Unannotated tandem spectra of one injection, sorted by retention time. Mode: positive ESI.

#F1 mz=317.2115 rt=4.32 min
317.215 999
315.229 125
315.174 261
299.199 177
287.040 152
282.973 103
281.171 143
280.110 112
272.202 112
271.200 125
268.919 109
253.186 112
227.092 131
225.161 115
209.132 171
197.132 96
161.138 143
159.115 187
153.133 112
149.054 96
123.117 221
107.035 112

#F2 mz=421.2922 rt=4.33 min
421.291 999
419.274 515
419.242 577
419.162 81
418.746 47
418.227 48
354.926 51
341.316 45
314.666 51
296.157 71
293.107 51
277.144 45
261.142 47
249.129 59
219.061 63
174.120 57
163.078 50
152.115 44
140.107 50
122.068 47
121.063 53
83.087 45

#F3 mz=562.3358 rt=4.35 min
562.337 999
560.350 205
559.319 726
470.276 199
453.722 205
343.171 217
343.121 230
335.211 211
328.156 205
311.229 385
307.186 199
262.116 199
250.152 199
231.097 199
223.111 217
221.173 223
217.130 217
178.068 223
170.026 199
167.072 230
159.131 211
123.081 348

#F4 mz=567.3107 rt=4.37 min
567.317 427
565.370 999
565.292 276
565.176 107
564.359 276
564.319 136
495.279 75
463.292 92
461.281 85
330.190 73
297.079 85
255.147 82
251.130 116
198.136 78
195.060 104
175.095 80
171.111 85
169.121 73
165.087 112
151.076 114
144.078 73
116.059 75

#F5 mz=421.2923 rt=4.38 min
421.294 999
419.243 528
419.178 34
405.264 35
403.284 103
403.181 34
385.255 38
378.730 46
377.184 34
361.149 46
355.149 34
257.112 36
251.198 43
248.010 33
227.098 32
219.086 32
203.110 32
185.131 46
177.118 32
167.115 40
135.079 47
133.103 47

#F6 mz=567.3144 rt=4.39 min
565.366 999
565.298 342
564.366 346
564.325 145
564.270 75
535.371 71
477.320 70
454.300 87
451.277 81
395.185 70
350.216 71
349.176 107
310.176 85
297.072 79
243.159 102
233.114 87
192.075 81
191.105 73
133.083 83
123.041 73
101.058 87
89.060 96

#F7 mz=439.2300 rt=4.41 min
439.232 999
437.257 179
437.215 159
436.251 62
423.275 64
423.097 102
405.223 68
388.661 64
384.208 60
303.690 62
277.180 66
252.177 60
251.127 62
181.091 66
169.127 90
161.098 78
157.016 78
152.062 62
149.095 98
145.104 70
139.115 94
128.113 62

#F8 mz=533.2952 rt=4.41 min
531.358 322
531.297 999
497.282 245
495.296 309
473.261 238
433.256 451
421.224 245
415.233 277
387.234 251
384.200 232
372.115 297
353.163 245
341.196 245
334.174 335
333.195 361
305.170 284
277.144 297
245.141 297
235.128 251
229.156 277
199.099 238
193.124 322

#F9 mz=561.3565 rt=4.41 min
559.373 308
559.311 999
554.312 256
507.331 282
425.255 316
403.194 418
353.284 308
335.948 239
332.195 290
313.703 273
293.177 256
293.142 393
279.158 341
273.185 248
267.134 239
263.124 350
261.158 299
257.213 265
181.109 256
145.091 256
143.076 248
130.071 384

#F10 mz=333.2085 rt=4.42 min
333.205 999
315.171 78
311.130 69
310.176 72
288.166 78
263.079 78
259.202 173
232.131 95
227.097 127
217.040 84
215.138 92
205.081 90
199.150 118
177.165 66
177.092 92
151.112 81
144.084 69
127.109 72
126.043 92
105.069 84
89.061 69
81.070 113

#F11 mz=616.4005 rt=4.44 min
613.316 464
558.011 523
540.002 999
496.010 222
477.992 447
475.989 485
455.990 386
413.974 394
393.970 470
331.954 403
329.951 231
311.944 245
291.939 234
289.938 234
287.949 330
269.936 228
246.927 196
245.936 339
243.943 348
241.945 207
227.927 263
204.977 190

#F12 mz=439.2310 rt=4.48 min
439.229 999
437.252 354
437.204 168
436.277 260
436.246 146
429.520 111
424.132 97
388.042 83
358.195 88
312.126 91
294.119 191
289.135 120
285.013 83
266.123 106
246.146 157
217.076 88
211.109 108
179.033 83
177.088 80
157.021 86
155.104 97
93.078 88
